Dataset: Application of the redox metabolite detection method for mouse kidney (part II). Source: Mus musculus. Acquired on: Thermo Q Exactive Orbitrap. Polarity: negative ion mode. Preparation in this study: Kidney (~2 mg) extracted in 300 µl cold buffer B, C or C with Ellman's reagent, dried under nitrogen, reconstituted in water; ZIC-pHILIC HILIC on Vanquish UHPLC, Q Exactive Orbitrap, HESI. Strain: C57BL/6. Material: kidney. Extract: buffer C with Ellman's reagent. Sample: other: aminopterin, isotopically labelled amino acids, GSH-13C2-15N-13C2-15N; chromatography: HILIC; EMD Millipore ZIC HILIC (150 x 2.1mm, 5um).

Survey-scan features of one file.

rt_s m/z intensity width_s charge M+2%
361 355.053 2.2e5 13 1 -
361 394.931 1.3e5 13 - -
361 263.997 1.3e5 13 - -
361 267.062 1.3e5 6 - -
361 291.036 9.5e4 14 - -
361 182.493 8.9e4 6 - -
361 240.012 8.8e4 9 - -
361 400.028 8.1e4 9 - -
361 452.592 7.9e4 9 2 -
361 395.008 7.2e4 15 - -
362 378.988 8.9e5 7 1 -
362 275.003 7.3e5 21 - -
362 233.030 7.1e5 30 1 -
362 217.083 5.1e5 7 - -
362 176.093 3.6e5 12 - -
362 244.007 3.4e5 7 1 -
362 142.015 3.1e5 9 - -
362 401.012 2.2e5 7 - -
362 273.073 1.6e5 13 - -
362 196.073 1.3e5 7 - -
362 331.072 1.2e5 7 - -
362 182.989 1.0e5 31 - -
362 135.045 1.0e5 15 - -
362 107.934 8.6e4 6 - -
362 432.921 8.3e4 4 - -
362 201.088 8.2e4 9 - -
362 442.039 7.9e4 4 - -
362 231.099 7.1e4 8 - -
363 276.999 8.9e4 13 - -
363 535.154 9.4e5 19 - -
363 289.055 8.4e5 26 - -
363 396.116 7.1e5 6 1 -
363 155.010 5.5e5 9 - -
363 150.017 3.4e5 9 - -
363 268.070 3.3e5 19 - -
363 319.078 2.2e5 7 - -
363 287.997 1.7e5 7 - -
363 147.066 1.7e5 6 - -
363 418.098 1.6e5 6 - -
363 347.037 1.5e5 6 - -
